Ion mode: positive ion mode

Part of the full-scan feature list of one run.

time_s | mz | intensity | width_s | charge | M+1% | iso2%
1112 | 129.952 | 7.6e0 | 4 | - | - | -
1112 | 108.962 | 6.1e0 | 4 | - | - | -
1112 | 110.013 | 5.1e0 | 4 | - | - | -
1113 | 262.860 | 9.1e0 | 3 | - | - | -
1114 | 422.813 | 4.1e0 | 4 | - | - | -
1114 | 130.011 | 3.0e0 | 3 | - | - | -
1114 | 143.965 | 3.2e1 | 4 | - | - | -
1114 | 156.972 | 8.9e0 | 5 | - | - | -
1115 | 406.806 | 6.1e0 | 3 | - | - | -
1115 | 185.999 | 5.1e0 | 4 | - | - | -
1115 | 412.746 | 4.1e0 | 5 | - | - | -
1115 | 149.951 | 8.7e0 | 4 | - | - | -
1116 | 154.971 | 1.6e1 | 7 | - | - | -
1116 | 111.974 | 1.4e1 | 5 | - | - | -
1116 | 318.797 | 7.1e0 | 4 | - | - | -
1116 | 105.967 | 3.0e0 | 6 | - | - | -
1116 | 115.968 | 8.1e0 | 3 | - | - | -
1116 | 101.969 | 5.1e0 | 4 | - | - | -
1117 | 338.860 | 7.1e0 | 5 | - | - | -
1117 | 147.960 | 3.0e0 | 7 | - | - | -
1118 | 140.996 | 1.0e1 | 4 | - | - | -
1118 | 137.965 | 8.1e0 | 4 | - | - | -
1118 | 149.027 | 3.5e0 | 5 | - | - | -
1118 | 126.961 | 6.1e0 | 6 | - | - | -
1119 | 146.938 | 1.7e1 | 10 | - | - | -
1119 | 110.974 | 3.0e0 | 4 | - | - | -
1120 | 363.785 | 6.1e0 | 4 | - | - | -
1121 | 163.939 | 1.7e1 | 3 | - | - | -
1121 | 102.089 | 6.1e0 | 6 | - | - | -
1121 | 408.794 | 2.1e1 | 6 | - | - | -
1122 | 246.872 | 2.0e1 | 5 | - | - | -
1122 | 182.979 | 2.4e1 | 4 | - | - | -
1123 | 115.973 | 9.1e0 | 7 | - | - | -
1123 | 420.771 | 3.0e0 | 3 | - | - | -
1123 | 161.988 | 2.0e0 | 5 | - | - | -
1123 | 111.971 | 8.1e0 | 7 | - | - | -
1124 | 143.966 | 2.9e1 | 3 | - | - | -
1124 | 117.938 | 2.8e1 | 23 | - | - | -
1124 | 287.883 | 7.1e0 | 2 | - | - | -
1124 | 125.967 | 3.0e0 | 5 | - | - | -
1126 | 145.932 | 3.6e1 | 6 | - | - | -
1126 | 159.965 | 1.7e1 | 8 | - | - | -
1126 | 115.950 | 5.1e0 | 3 | - | - | -
1127 | 112.956 | 7.1e0 | 4 | - | - | -
1128 | 186.961 | 2.9e1 | 7 | - | - | -
1129 | 107.005 | 3.0e0 | 5 | - | - | -
1129 | 142.964 | 2.4e1 | 7 | - | - | -
1130 | 145.936 | 3.6e1 | 9 | - | - | -
1130 | 158.005 | 5.1e0 | 5 | - | - | -
1130 | 126.976 | 4.1e0 | 5 | - | - | -
1131 | 143.961 | 3.3e1 | 6 | - | - | -
1131 | 258.886 | 2.4e1 | 3 | - | - | -
1131 | 102.101 | 3.0e0 | 5 | - | - | -
1132 | 163.944 | 1.8e1 | 7 | - | - | -
1132 | 408.800 | 1.7e1 | 4 | - | - | -
1132 | 154.995 | 8.7e0 | 5 | - | - | -
1132 | 130.009 | 4.1e0 | 7 | - | - | -
1133 | 139.027 | 6.1e0 | 4 | - | - | -
1133 | 193.932 | 5.1e0 | 4 | - | - | -
1133 | 112.959 | 8.1e0 | 5 | - | - | -
1133 | 116.973 | 2.0e0 | 4 | - | - | -
1134 | 187.964 | 4.6e0 | 3 | - | - | -
1134 | 117.936 | 2.8e1 | 3 | - | - | -
1134 | 154.971 | 1.0e1 | 4 | - | - | -
1136 | 100.935 | 1.0e1 | 5 | - | - | -
1136 | 112.959 | 8.1e0 | 5 | - | - | -
1136 | 570.700 | 2.0e0 | 3 | - | - | -
1136 | 265.889 | 2.0e0 | 3 | - | - | -
1136 | 146.942 | 2.3e1 | 6 | - | - | -
1137 | 116.951 | 6.1e0 | 3 | - | - | -
1137 | 471.804 | 3.0e0 | 4 | - | - | -
1137 | 281.070 | 6.1e0 | 4 | - | - | -
1137 | 102.019 | 4.6e0 | 4 | - | - | -
1138 | 142.966 | 2.5e1 | 8 | - | - | -
1138 | 241.886 | 1.1e1 | 3 | - | - | -
1138 | 304.889 | 7.1e0 | 3 | - | - | -
1138 | 159.971 | 1.4e1 | 5 | - | - | -
1138 | 185.990 | 4.9e0 | 6 | - | - | -
1138 | 161.968 | 3.0e0 | 4 | - | - | -
1139 | 107.952 | 1.5e1 | 11 | - | - | -
1140 | 186.958 | 2.9e1 | 4 | - | - | -
1140 | 406.793 | 3.0e0 | 3 | - | - | -
1141 | 246.870 | 1.2e1 | 8 | - | - | -
1141 | 100.932 | 1.1e1 | 2 | - | - | -
1141 | 144.955 | 6.1e0 | 4 | - | - | -
1142 | 102.089 | 6.1e0 | 6 | - | - | -
1143 | 146.945 | 1.6e1 | 3 | - | - | -
1143 | 114.967 | 1.5e1 | 3 | - | - | -
1143 | 164.941 | 3.0e0 | 4 | - | - | -
1143 | 149.043 | 2.0e0 | 5 | - | - | -
1144 | 281.054 | 6.1e0 | 3 | - | - | -
1144 | 276.901 | 5.1e0 | 4 | - | - | -
1146 | 139.965 | 1.7e1 | 7 | - | - | -
1146 | 262.864 | 1.2e1 | 3 | - | - | -
1147 | 111.986 | 3.0e0 | 4 | - | - | -
1147 | 100.933 | 9.1e0 | 6 | - | - | -
1147 | 140.996 | 8.1e0 | 3 | - | - | -
1148 | 142.967 | 2.1e1 | 7 | - | - | -
1148 | 146.942 | 1.7e1 | 4 | - | - | -
1149 | 126.962 | 7.1e0 | 4 | - | - | -
1149 | 186.960 | 3.0e1 | 6 | - | - | -
1149 | 143.960 | 2.7e1 | 7 | - | - | -
1150 | 107.950 | 1.6e1 | 3 | - | - | -
1150 | 112.965 | 5.1e0 | 6 | - | - | -
1152 | 146.937 | 1.7e1 | 4 | - | - | -
1152 | 102.094 | 5.1e0 | 5 | - | - | -
1153 | 135.951 | 2.5e1 | 3 | - | - | -
1153 | 107.954 | 1.5e1 | 5 | - | - | -
1154 | 117.936 | 2.8e1 | 7 | - | - | -
1154 | 111.034 | 6.1e0 | 3 | - | - | -
1155 | 179.076 | 3.0e0 | 4 | - | - | -
1156 | 143.960 | 2.4e1 | 4 | - | - | -
1156 | 159.966 | 1.3e1 | 8 | - | - | -
1156 | 235.873 | 6.1e0 | 7 | - | - | -
1156 | 297.085 | 6.1e0 | 4 | - | - | -
1157 | 303.880 | 6.1e0 | 5 | - | - | -
1157 | 100.930 | 1.1e1 | 3 | - | - | -
1157 | 139.034 | 3.0e0 | 5 | - | - | -
1159 | 258.886 | 1.2e1 | 5 | - | - | -
1159 | 106.988 | 3.0e0 | 3 | - | - | -
1160 | 144.961 | 5.1e0 | 6 | - | - | -
1160 | 145.933 | 3.9e1 | 9 | - | - | -
1160 | 135.947 | 3.1e1 | 8 | - | - | -
1162 | 130.008 | 3.0e0 | 5 | - | - | -
1162 | 149.021 | 3.0e0 | 3 | - | - | -
1163 | 107.953 | 1.6e1 | 5 | - | - | -
1163 | 156.965 | 6.9e0 | 5 | - | - | -
1164 | 163.941 | 1.2e1 | 5 | - | - | -
1164 | 275.900 | 3.0e0 | 5 | - | - | -
1165 | 159.964 | 1.1e1 | 4 | - | - | -
1167 | 101.943 | 4.1e0 | 3 | - | - | -
